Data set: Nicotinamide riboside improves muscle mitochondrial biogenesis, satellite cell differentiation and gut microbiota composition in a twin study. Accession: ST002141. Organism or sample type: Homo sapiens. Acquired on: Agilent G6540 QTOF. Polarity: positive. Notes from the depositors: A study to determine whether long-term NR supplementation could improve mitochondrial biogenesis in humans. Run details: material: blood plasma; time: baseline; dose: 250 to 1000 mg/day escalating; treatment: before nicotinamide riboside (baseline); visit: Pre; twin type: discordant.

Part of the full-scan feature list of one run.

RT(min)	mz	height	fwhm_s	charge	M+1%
1.41	1061.658	5.7e3	2	1	57
1.42	520.341	2.3e6	3	1	26
1.42	1039.676	1.3e5	2	1	55
1.42	1029.693	1.4e4	3	1	57
1.42	1104.604	2.8e3	2	1	63
1.42	512.415	2.5e3	156	-	-
1.43	1005.692	1.4e4	3	1	52
1.43	509.346	6.8e3	2	-	-
1.43	1037.657	5.2e3	4	1	58
1.43	502.330	3.2e3	3	1	40
1.43	1080.601	2.9e3	3	1	69
1.43	1027.686	2.9e3	2	1	69
1.44	1015.676	3.8e5	3	1	54
1.44	1511.004	7.0e3	3	1	88
1.44	1535.003	2.7e3	3	1	89
1.45	496.341	7.0e6	4	1	26
1.45	991.675	9.6e5	3	1	52
1.45	508.374	3.7e4	4	1	29
1.45	184.074	2.6e4	5	1	5
1.45	1487.005	1.4e4	3	1	76
1.45	478.329	1.2e4	4	1	30
1.45	1003.699	8.0e3	4	1	62
1.45	125.000	4.6e3	6	-	-
1.46	142.087	2.9e3	6	1	15
1.46	1018.129	2.8e3	2	1	64
1.46	258.111	2.7e3	5	-	-
1.47	518.324	5.5e4	4	1	31
1.47	1013.657	1.7e4	4	1	56
1.47	534.296	7.6e3	5	1	27
1.48	989.659	6.7e4	4	1	51
1.49	494.325	4.3e5	4	1	26
1.49	987.643	4.2e3	3	1	63
1.50	202.180	1.3e4	3	1	15
1.50	977.661	1.2e4	3	1	54
1.50	516.306	3.7e3	4	1	37
1.50	975.645	2.8e3	3	1	54
1.51	482.326	1.3e5	4	1	24
1.51	640.317	3.2e3	4	1	31
1.52	482.358	9.5e4	2	1	23
1.52	492.307	3.2e3	5	-	-
1.53	266.139	3.1e3	4	-	-
1.53	154.061	2.8e3	3	-	-
1.53	319.165	2.8e3	3	-	-
1.54	137.046	6.3e4	3	1	7
1.54	250.105	4.6e3	3	-	-
1.57	468.310	1.9e5	3	1	24
1.57	247.145	5.6e4	3	1	17
1.57	188.071	5.3e3	3	-	-
1.57	963.642	3.4e3	4	1	64
1.58	490.291	4.0e3	4	1	30
1.58	228.196	2.8e3	106	-	-
1.59	244.155	3.3e3	4	-	-
1.59	464.284	2.7e3	4	1	43
1.64	151.144	5.6e4	3	1	8
1.64	76.076	3.5e4	3	1	3
1.64	166.072	1.0e4	3	-	-
1.65	258.109	3.5e3	4	-	-
1.65	112.050	2.6e3	4	-	-
1.68	304.212	2.5e4	4	1	19
1.68	466.329	4.2e3	4	1	30
1.70	338.342	6.0e3	95	-	-
1.70	143.118	2.6e3	5	-	-
1.72	232.155	7.1e4	4	1	11
1.72	181.053	4.0e3	4	-	-
1.72	464.312	3.2e3	4	1	27
1.72	284.295	3.0e3	107	-	-
1.72	198.128	2.8e3	111	-	-
1.73	526.292	6.0e3	4	1	39
1.76	502.293	5.2e3	4	1	23
1.78	177.103	1.9e4	4	1	13
1.78	160.076	1.7e4	4	1	11
1.79	540.366	3.7e3	5	1	31
1.79	482.326	2.8e3	4	1	27
1.80	438.298	5.9e3	4	1	19
1.81	512.335	3.1e3	6	1	34
1.81	380.207	2.8e3	4	1	32
1.82	480.309	3.4e3	4	1	26
1.85	226.082	2.6e3	3	-	-
1.86	312.131	3.6e3	4	1	22
1.88	478.293	4.6e3	4	1	33
1.89	271.093	8.6e3	4	1	13
1.89	243.134	2.5e3	5	1	25
1.90	540.366	3.2e3	5	1	36
1.92	240.102	1.0e4	5	1	17
1.92	454.293	2.7e3	4	1	29
1.93	626.302	3.6e3	4	1	35
1.97	548.275	9.4e3	4	1	33
1.98	526.293	4.0e4	4	1	30
2.01	502.293	3.0e4	4	1	26
2.01	524.275	7.1e3	4	1	30
2.02	352.166	3.4e3	4	1	35
2.02	534.316	2.5e3	6	1	31
2.03	512.335	2.6e4	6	1	29
2.05	504.306	6.6e3	4	1	27
2.06	482.323	1.1e4	4	1	25
2.08	480.308	1.6e4	5	1	30
2.09	265.119	1.4e5	4	1	15
2.09	287.101	5.1e4	4	1	14
2.09	309.156	1.9e4	5	-	-
2.09	551.211	1.1e4	4	1	35
2.09	303.074	7.6e3	5	1	15
2.09	130.050	5.4e3	4	-	-
2.09	248.093	2.5e3	4	-	-
2.12	103.955	2.9e3	104	-	-
2.16	478.293	2.8e4	4	1	24
2.16	500.275	9.6e3	5	1	23
2.21	454.293	1.3e4	4	1	27
2.21	476.275	5.8e3	5	1	24
2.23	130.061	4.0e3	4	-	-
2.25	160.133	2.0e5	4	1	9
2.26	218.139	7.0e4	4	1	12
2.27	680.340	3.5e3	4	1	45
2.40	137.071	3.0e4	4	1	9
2.57	160.133	6.3e3	6	1	11
2.57	276.183	2.9e3	4	-	-
2.60	144.982	8.7e3	103	-	-
2.63	118.086	5.0e3	100	-	-
2.83	482.405	4.0e3	103	-	-
2.86	151.096	2.5e3	97	-	-
2.98	121.051	1.2e4	97	-	-
3.01	146.980	4.7e3	103	-	-
3.02	310.311	4.5e3	107	-	-
3.12	84.911	3.4e3	5	-	-
3.22	85.028	2.9e3	4	-	-
3.23	204.123	9.6e5	4	1	10
3.23	145.049	3.1e3	4	-	-
3.29	542.731	6.1e3	7	1	9
3.29	458.769	4.6e3	7	-	-
3.29	242.079	4.1e3	4	-	-
3.30	794.614	3.2e3	7	1	19
3.30	878.575	3.1e3	7	1	26
3.30	626.691	3.1e3	7	1	11
3.31	1132.456	3.2e3	6	1	25
3.31	962.537	3.0e3	7	1	39
3.32	1048.497	3.0e3	6	-	-
3.33	79.990	4.1e4	9	1	3
3.33	710.654	2.8e3	7	-	-
3.33	1216.417	2.5e3	6	1	43
3.34	122.924	4.8e4	5	1	2
3.34	290.847	1.7e4	7	1	4
3.34	206.886	1.6e4	5	-	-
3.34	208.884	4.2e3	5	-	-
3.35	374.808	2.6e3	7	-	-
3.37	81.988	4.0e3	9	-	-
3.40	158.117	3.3e3	5	1	12
3.43	112.896	2.0e4	15	-	-
3.43	114.893	1.0e4	4	-	-
3.43	260.761	3.0e3	4	-	-
3.43	186.828	2.6e3	4	-	-
3.44	336.691	3.2e3	12	-	-
3.44	338.688	2.7e3	5	-	-
3.45	262.759	3.0e3	14	-	-
3.53	922.010	5.9e3	11	1	23
3.54	338.342	3.8e4	7	1	24
3.55	158.067	2.5e3	9	-	-
3.60	146.118	3.3e4	6	1	10
3.60	79.990	3.2e3	31	-	-
3.62	382.380	6.9e3	9	1	24
3.63	323.053	3.9e3	5	1	15
3.67	438.379	4.4e3	70	-	-
3.72	482.405	3.9e3	71	-	-
3.73	515.062	2.8e3	6	1	34
3.73	424.363	2.5e3	60	-	-
3.74	121.051	7.7e3	32	-	-
3.74	477.106	4.3e3	7	1	26
3.74	310.311	3.1e3	34	-	-
3.79	262.165	4.1e3	5	1	12
3.86	144.102	1.8e6	6	1	7
3.86	287.197	1.3e4	4	1	20
3.86	182.058	5.9e3	6	1	11
3.86	202.155	5.5e3	6	1	16
3.98	526.432	3.2e3	52	-	-
3.99	394.353	3.8e3	71	-	-
4.00	178.086	5.1e3	5	1	14
4.00	198.128	2.7e3	53	-	-
4.01	130.159	3.3e3	46	-	-
4.06	58.065	6.3e3	5	-	-
4.07	118.086	1.4e6	5	1	5
4.07	235.166	1.6e4	4	1	17
4.07	59.072	9.1e3	5	-	-
4.07	162.124	8.0e3	6	1	13
4.07	156.042	6.1e3	5	1	9
4.07	176.140	5.7e3	5	-	-
4.07	140.068	2.8e3	6	1	17
4.10	130.086	4.8e4	5	1	8
4.10	125.107	2.6e3	33	-	-
4.21	131.089	3.8e3	4	-	-
4.22	477.106	1.6e4	4	1	22
4.22	515.063	5.6e3	4	1	31
4.22	499.088	5.4e3	4	1	26
4.23	166.087	3.3e5	4	1	9
4.23	120.081	5.3e4	4	1	8
4.25	144.982	5.5e3	55	-	-
4.32	132.102	4.6e5	4	1	6
4.32	86.096	7.4e4	4	1	5
4.32	186.113	7.0e3	4	1	14
4.34	202.119	2.7e3	6	-	-
4.36	205.098	2.7e5	4	1	13
4.36	188.071	7.8e4	4	1	13
4.36	243.054	7.1e3	3	1	17
